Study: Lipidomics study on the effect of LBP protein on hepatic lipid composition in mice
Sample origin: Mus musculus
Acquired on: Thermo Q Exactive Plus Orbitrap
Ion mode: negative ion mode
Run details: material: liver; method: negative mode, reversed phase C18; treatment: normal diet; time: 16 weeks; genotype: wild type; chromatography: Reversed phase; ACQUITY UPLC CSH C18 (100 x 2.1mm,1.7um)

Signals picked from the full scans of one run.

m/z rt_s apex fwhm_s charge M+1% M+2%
584.354 124 9.9e5 11 1 32 8
624.288 124 8.8e5 10 1 22 10
530.298 124 8.8e5 12 1 27 32
1035.658 124 4.6e5 10 1 62 21
692.275 124 4.4e5 13 1 38 -
598.285 124 4.3e5 11 1 34 27
738.272 124 4.0e5 11 1 33 -
592.289 124 3.2e5 12 1 27 -
652.341 124 2.8e5 11 1 27 -
540.327 126 3.9e7 11 1 29 6
670.285 126 5.8e5 12 1 29 -
480.306 127 1.4e6 11 1 26 5
566.343 128 7.4e6 16 1 34 7
452.275 131 1.0e7 12 1 24 4
520.262 131 9.5e5 11 1 31 -
588.250 131 3.0e5 11 - - -
634.330 132 5.7e5 18 1 36 -
599.317 136 1.1e7 11 1 30 7
478.291 136 5.6e6 11 1 25 3
546.278 136 5.8e5 12 1 34 -
667.304 138 7.6e5 12 1 34 9
224.802 140 8.1e5 98 - - -
524.296 142 7.0e5 16 1 23 5
554.343 147 3.6e5 14 1 33 -
694.426 159 4.7e5 15 1 42 11
698.315 173 2.8e5 12 1 37 -
704.333 174 5.5e5 11 1 36 -
568.358 175 1.2e7 12 1 32 6
636.346 175 1.5e6 11 1 26 7
508.337 175 3.1e5 11 1 33 -
610.264 183 2.7e5 12 1 24 -
480.306 185 8.9e6 11 1 26 4
616.281 185 4.8e5 11 1 29 -
548.294 186 1.2e6 11 1 30 5
304.912 227 4.8e5 214 - - -
465.301 250 2.1e6 11 1 30 4
533.288 250 3.8e5 11 1 36 -
336.856 253 6.1e5 7 - - -
320.884 253 5.5e5 15 - - -
472.831 253 3.0e5 6 - - -
388.871 253 2.7e5 112 - - -
310.929 267 4.9e5 373 - - -
242.942 282 6.3e5 384 - - -
316.737 301 1.5e6 31 - - -
318.735 301 7.0e5 31 - - -
370.276 308 2.7e5 15 - - -
736.515 317 6.9e5 9 1 54 16
865.498 356 9.0e5 8 1 58 19
605.403 367 1.1e6 7 1 41 10
673.389 368 2.8e5 7 1 27 -
817.498 383 6.3e5 7 1 51 16
604.459 392 3.1e5 8 1 55 -
764.546 393 6.2e5 7 1 48 -
394.888 403 7.9e5 256 1 8 -
326.901 403 4.3e5 160 1 7 -
367.904 403 3.7e5 11 1 12 -
258.914 403 2.8e5 9 - - -
446.903 405 4.3e5 220 - - -
574.448 408 3.2e5 7 1 33 -
574.448 419 3.1e5 7 - - -
881.514 426 3.7e5 7 1 45 14
855.498 427 2.7e5 7 1 52 -
819.514 435 7.1e5 7 1 56 16
1370.772 442 3.2e5 7 1 80 35
520.907 449 2.8e5 132 - - -
316.946 450 6.6e5 220 - - -
384.933 450 4.7e5 200 - - -
378.916 451 6.5e5 343 1 9 -
248.959 451 6.4e5 232 1 7 -
452.920 451 4.3e5 157 - - -
514.890 451 3.5e5 219 - - -
881.514 455 1.5e6 7 1 56 16
824.540 455 7.1e5 7 1 49 14
588.464 455 4.9e5 7 1 43 -
898.556 458 5.0e5 6 1 51 -
848.540 459 1.2e6 7 1 56 21
916.527 459 2.7e5 7 1 56 -
771.514 462 4.0e5 7 1 39 -
907.531 462 2.7e5 5 1 59 -
806.493 465 2.8e6 10 1 54 14
828.475 465 6.1e5 10 1 58 -
896.462 465 3.9e5 10 1 48 17
832.509 470 3.7e5 14 - - -
798.524 470 2.8e5 8 1 47 -
857.513 473 3.1e7 7 1 50 15
1061.475 473 7.9e5 7 1 61 16
987.471 473 4.4e5 7 1 52 -
214.378 473 3.5e5 7 - - -
1055.458 473 2.7e5 7 1 81 -
925.501 474 3.9e6 7 1 53 17
874.555 474 1.9e6 8 1 54 19
993.488 474 1.5e6 7 1 58 17
1129.461 474 3.9e5 7 1 54 -
915.472 474 3.7e5 7 1 55 42
942.542 474 3.6e5 10 1 60 -
760.487 477 1.7e6 7 1 43 18
824.540 478 2.6e6 7 1 47 12
892.526 478 4.8e5 7 1 50 -
883.528 480 1.4e7 7 1 51 16
951.516 480 1.7e6 8 1 54 16
1019.503 480 7.4e5 8 1 49 17
1087.489 480 3.6e5 7 1 57 -
774.524 483 9.8e5 7 1 53 17
833.514 484 1.1e7 6 1 48 13
782.493 484 3.3e6 10 1 44 13
901.500 484 1.4e6 6 1 48 -
969.488 484 5.8e5 6 1 64 -
804.475 484 5.4e5 10 1 58 -
872.462 484 4.6e5 8 1 46 -
1037.476 484 3.1e5 7 - - -
852.556 485 8.1e5 7 1 50 13
664.416 485 3.1e5 6 - - -
927.517 489 6.9e5 7 1 52 21
808.508 489 5.6e5 11 1 55 21
995.504 489 2.7e5 7 1 48 -
800.540 491 6.5e6 8 1 50 13
859.529 491 5.1e6 7 1 48 16
868.527 491 1.5e6 8 1 50 15
936.514 491 6.6e5 8 1 49 17
1004.501 491 2.9e5 7 1 57 18
850.555 492 4.6e6 7 1 52 -
786.503 492 1.0e6 7 1 50 12
918.543 494 1.1e6 7 1 53 -
986.531 494 4.9e5 7 1 45 -
824.540 495 2.5e6 5 1 46 -
892.527 495 4.9e5 7 1 59 -
736.488 498 1.8e6 7 1 51 16
804.475 498 4.8e5 7 1 48 -
859.529 502 4.3e6 7 1 56 17
745.499 502 1.7e6 7 1 45 12
852.556 502 7.3e5 7 1 46 15
927.517 502 6.3e5 7 1 54 21
694.426 502 4.4e5 7 1 38 -
664.415 502 3.7e5 7 1 31 -
995.503 502 3.5e5 6 1 34 -
813.485 502 3.4e5 7 - - -
826.555 505 7.3e6 7 1 48 14
894.542 505 1.8e6 7 1 51 17
962.530 505 7.6e5 7 1 47 16
1030.517 505 3.8e5 7 1 51 24
816.527 505 2.7e5 7 1 46 41
748.487 506 3.1e5 6 1 45 -
812.541 508 3.6e5 7 - - -
871.529 509 2.0e6 7 1 54 15
885.545 509 1.5e6 7 1 54 17
712.488 509 1.0e6 7 1 46 15
939.517 509 3.0e5 6 1 44 -
876.571 510 2.6e5 6 1 44 39
762.504 512 1.5e6 7 1 49 13
830.491 512 4.2e5 8 1 45 16
773.529 513 3.2e5 7 1 29 -
736.488 514 9.3e5 7 1 45 -
804.475 514 2.7e5 7 - - -
800.540 517 2.4e6 7 1 47 12
868.527 517 5.9e5 7 - - -
936.516 517 2.7e5 8 1 56 -
788.540 519 1.0e6 7 1 49 -
847.530 519 2.8e5 5 - - -
976.500 521 3.4e5 8 - - -
1122.504 521 2.8e5 10 1 75 -
850.555 523 4.9e7 7 1 52 16
918.542 523 7.0e6 7 1 55 19
986.530 523 2.0e6 8 1 60 20
840.527 523 9.2e5 7 1 53 40
1054.516 523 8.1e5 10 1 53 20
980.511 523 6.3e5 7 1 53 22
908.514 523 6.0e5 7 - - -
212.639 523 5.5e5 7 - - -
1656.111 523 5.3e5 6 1 93 62
996.485 523 4.3e5 7 1 56 23
1048.499 523 4.1e5 8 1 59 -
902.517 523 3.8e5 7 1 53 -
1064.472 523 3.1e5 7 1 63 -
212.890 523 3.0e5 7 - - -
909.545 524 3.9e6 7 1 53 15
738.503 524 1.7e6 6 1 38 13
977.536 524 3.4e5 7 - - -
934.518 524 3.1e5 7 1 58 -
712.488 524 3.1e5 7 - - -
867.545 524 2.7e5 10 - - -
859.528 525 7.6e5 7 1 48 -
806.490 525 2.7e5 8 1 46 -
814.556 527 5.2e5 8 - - -
876.571 528 5.9e6 7 1 58 18
944.558 528 1.2e6 7 1 56 18
1012.545 528 6.7e5 7 1 46 -
747.561 531 1.1e7 7 1 43 10
815.549 531 2.8e6 5 1 47 15
883.535 531 1.2e6 7 1 49 -
256.953 531 6.2e5 78 - - -
951.523 531 5.1e5 7 1 51 -
750.524 531 4.0e5 7 1 38 -
737.533 531 3.9e5 7 1 43 -
877.520 531 2.8e5 8 1 39 -
1019.510 531 2.7e5 8 1 52 -
834.524 534 9.2e6 8 1 58 18
224.801 534 4.1e5 25 - - -
902.511 534 3.7e5 8 - - -
856.506 535 1.8e6 8 1 57 17
316.737 535 1.3e6 12 - - -
924.493 535 1.2e6 8 1 55 18
992.481 535 5.9e5 8 1 50 16
318.735 535 5.6e5 8 - - -
378.916 535 4.4e5 15 - - -
903.516 535 3.4e5 8 1 38 -
316.945 536 5.5e5 15 - - -
776.540 539 6.9e6 7 1 45 13
844.527 539 1.2e6 4 1 45 -
898.477 539 8.7e5 7 1 59 -
912.514 539 4.5e5 4 - - -
1089.505 539 3.7e5 10 - - -
830.491 541 2.6e6 8 1 50 -
1021.519 541 9.5e5 11 1 61 -
1015.502 541 4.3e5 10 - - -
963.534 541 2.8e5 12 - - -
885.544 542 1.7e8 7 1 52 16
762.503 542 4.1e7 7 1 48 13
953.532 542 4.1e6 10 1 59 16
221.386 542 2.0e6 7 2 16 -
221.637 542 1.0e6 7 - - -
221.393 542 9.3e5 7 - - -
301.539 542 8.8e5 6 - - -
1667.100 542 8.0e5 7 1 131 80
1772.092 542 7.6e5 6 - - -
1649.054 542 6.6e5 6 1 77 -
221.644 542 4.3e5 7 - - -
1544.058 542 4.1e5 6 1 133 -
816.526 542 3.3e5 8 1 81 -
206.645 542 2.9e5 7 - - -
826.555 543 4.5e7 7 1 53 16
894.542 543 2.7e6 10 1 53 14
911.561 543 1.2e6 7 1 58 -
301.546 543 5.4e5 7 - - -
206.639 543 4.9e5 7 - - -
206.890 543 3.1e5 7 - - -
956.512 543 3.0e5 7 - - -
983.514 543 2.9e5 8 - - -
962.530 545 5.8e5 11 - - -
231.930 546 2.3e6 10 - - -
265.146 546 1.8e6 7 - - -
206.971 546 1.1e6 36 - - -
985.469 546 1.0e6 6 - - -
1053.455 546 5.4e5 7 - - -
972.485 546 4.9e5 7 - - -
390.868 546 4.0e5 11 - - -
362.873 546 3.4e5 14 - - -
788.519 549 1.5e7 7 1 48 13
852.571 549 1.1e7 7 1 50 17
856.506 549 2.5e6 6 1 51 -
920.558 549 1.7e6 6 1 62 -
924.493 549 8.4e5 6 - - -
293.174 549 4.5e5 40 - - -
815.500 550 8.2e5 5 - - -
747.514 552 7.4e6 8 1 42 12
929.533 552 8.6e5 4 1 49 -
900.493 552 5.0e5 5 - - -
878.512 552 3.3e5 8 1 59 -
861.545 553 1.1e7 7 1 55 14
810.524 553 1.1e7 10 1 51 14
1000.499 553 3.5e5 10 - - -
1569.084 553 3.4e5 6 - - -
1007.523 553 2.8e5 11 - - -
802.556 554 1.1e8 7 1 48 14
1560.111 554 2.3e6 6 1 95 46
200.639 554 1.3e6 7 2 14 -
792.527 554 1.1e6 10 1 44 56
1628.099 554 7.3e5 7 1 95 56
932.513 554 6.8e5 10 1 50 -
200.890 554 5.9e5 7 - - -
200.645 554 5.4e5 7 2 24 -
948.486 554 4.3e5 8 1 53 32
803.647 554 3.6e5 6 - - -
200.895 554 2.9e5 7 - - -
870.542 556 8.8e6 10 1 50 14
742.532 556 8.4e5 7 1 47 -
854.518 556 4.7e5 10 1 40 -
860.513 556 4.2e5 10 - - -
819.545 556 3.3e5 12 1 61 -
916.533 556 2.7e5 10 - - -
938.530 557 2.0e6 11 1 48 16
1006.518 557 4.7e5 12 - - -
301.544 559 3.1e5 6 - - -
1586.124 559 2.6e5 6 1 94 -
828.571 560 1.8e7 7 1 49 14
896.558 560 2.8e6 7 1 57 16
964.546 560 1.1e6 7 1 53 15
688.488 560 6.8e5 7 1 41 -
744.559 560 4.9e5 6 1 54 -
818.541 560 4.4e5 6 - - -
749.577 560 4.2e5 6 1 50 -
1032.533 560 3.1e5 6 1 67 -
958.528 560 3.0e5 6 - - -
738.503 563 3.6e7 7 1 46 12
806.491 563 4.9e6 7 1 47 14
874.478 563 1.5e6 7 1 48 18
868.460 563 4.7e5 7 1 48 -
796.462 563 3.8e5 7 1 51 -
936.448 563 3.3e5 7 1 44 -
884.431 563 2.8e5 6 - - -
786.524 564 1.0e6 10 1 46 -
316.737 564 9.9e5 17 - - -
942.465 564 6.3e5 7 1 56 21
318.735 564 4.0e5 17 - - -
962.463 567 3.6e5 7 1 50 -
840.570 567 2.9e5 7 - - -
764.519 568 2.3e7 7 1 50 13
832.506 568 4.5e6 7 1 46 -
900.493 568 1.7e6 7 1 52 16
968.481 568 7.3e5 7 1 64 17
894.476 568 4.5e5 7 1 52 -
822.474 568 3.7e5 10 - - -
910.448 568 3.4e5 7 - - -
887.560 570 1.8e7 7 1 53 17
955.548 570 2.0e6 7 1 52 16
911.561 570 1.0e6 7 1 56 -
1023.535 570 6.8e5 7 1 48 22
773.529 570 6.7e5 6 1 36 -
1091.520 570 3.1e5 7 1 46 -
852.571 571 3.6e6 7 1 54 -
920.558 571 6.8e5 7 1 55 -
828.571 572 1.2e7 7 1 52 14
896.558 572 2.3e6 7 1 46 16
964.545 572 8.5e5 7 1 47 -
1032.533 574 3.1e5 7 - - -
714.504 575 2.1e7 7 1 44 11
782.491 575 3.9e6 6 1 42 12
746.509 575 1.9e6 7 1 51 13
850.478 575 1.5e6 6 1 47 11
790.559 575 1.1e6 7 1 44 10
918.465 575 5.7e5 6 1 55 -
844.461 575 3.7e5 6 1 57 -
772.462 575 3.7e5 6 1 37 32
814.497 575 3.3e5 6 1 48 -
899.561 576 1.2e6 6 1 60 21
854.587 578 1.8e6 8 1 47 16
1452.849 578 8.1e5 6 1 74 38
776.518 578 5.5e5 6 1 43 -
922.574 578 3.8e5 8 1 58 18
840.571 579 7.9e5 7 1 57 -
1426.833 579 6.2e5 7 1 69 35
836.539 579 3.9e5 10 1 51 13
740.519 581 1.1e7 7 1 47 12
808.507 581 2.4e6 8 1 49 -
876.494 581 1.0e6 8 1 47 -
944.481 581 5.4e5 8 1 46 14
772.524 581 4.5e5 8 - - -
812.539 582 7.6e5 10 1 49 14
242.942 584 4.3e5 46 - - -
812.578 586 3.5e5 7 1 55 15
748.524 586 3.1e5 7 1 51 -
764.519 589 2.5e6 10 1 49 -
832.507 589 7.6e5 10 1 46 -
838.592 589 4.3e5 7 1 57 15
816.572 590 1.5e6 7 1 47 12
913.576 590 1.1e6 7 1 51 15
884.559 590 3.4e5 7 - - -
887.560 592 5.5e6 7 1 50 16
955.548 592 7.8e5 7 1 51 19
1023.536 592 2.8e5 7 - - -
946.574 593 2.5e6 7 1 56 18
854.587 593 8.7e5 8 1 55 -
878.587 595 1.1e7 7 1 56 18
1014.561 595 1.1e6 7 1 56 19
1082.548 595 4.5e5 7 1 59 26
868.558 595 3.6e5 7 1 52 -
904.602 595 2.8e5 6 1 63 -
722.509 596 2.8e6 7 1 41 11
790.535 596 3.2e5 8 - - -
790.496 597 5.4e5 7 1 60 11
858.482 597 2.7e5 7 1 43 -
752.519 599 1.3e6 6 1 45 11
766.535 599 1.2e6 7 1 49 13
748.524 599 8.6e5 8 1 46 14
248.959 599 5.8e5 39 - - -
384.933 599 4.4e5 32 - - -
820.508 599 3.2e5 6 1 48 -
316.945 600 6.3e5 32 1 6 -
394.888 600 5.2e5 33 1 9 -
378.916 600 5.0e5 32 1 9 -
452.920 600 4.0e5 12 - - -
310.929 600 3.6e5 35 - - -
446.903 600 3.0e5 29 - - -
520.907 600 2.9e5 11 - - -
838.555 601 4.5e5 10 1 52 15
778.556 604 1.1e7 7 1 48 12
846.543 604 2.6e6 6 1 45 14
914.530 604 1.2e6 6 1 45 14
982.516 604 5.2e5 7 1 49 -
768.527 604 3.3e5 6 - - -
908.513 604 2.7e5 6 1 41 -
256.953 606 6.2e5 78 - - -
863.564 606 6.0e5 7 1 49 18
775.592 607 1.2e6 7 1 48 -
1076.519 607 3.5e5 10 1 55 -
843.581 607 3.0e5 7 - - -
940.545 608 2.7e6 8 1 49 15
1008.533 608 7.9e5 10 1 68 23
862.528 608 5.8e5 7 - - -
1002.516 608 4.7e5 10 1 55 -
1018.489 608 3.3e5 10 1 60 -
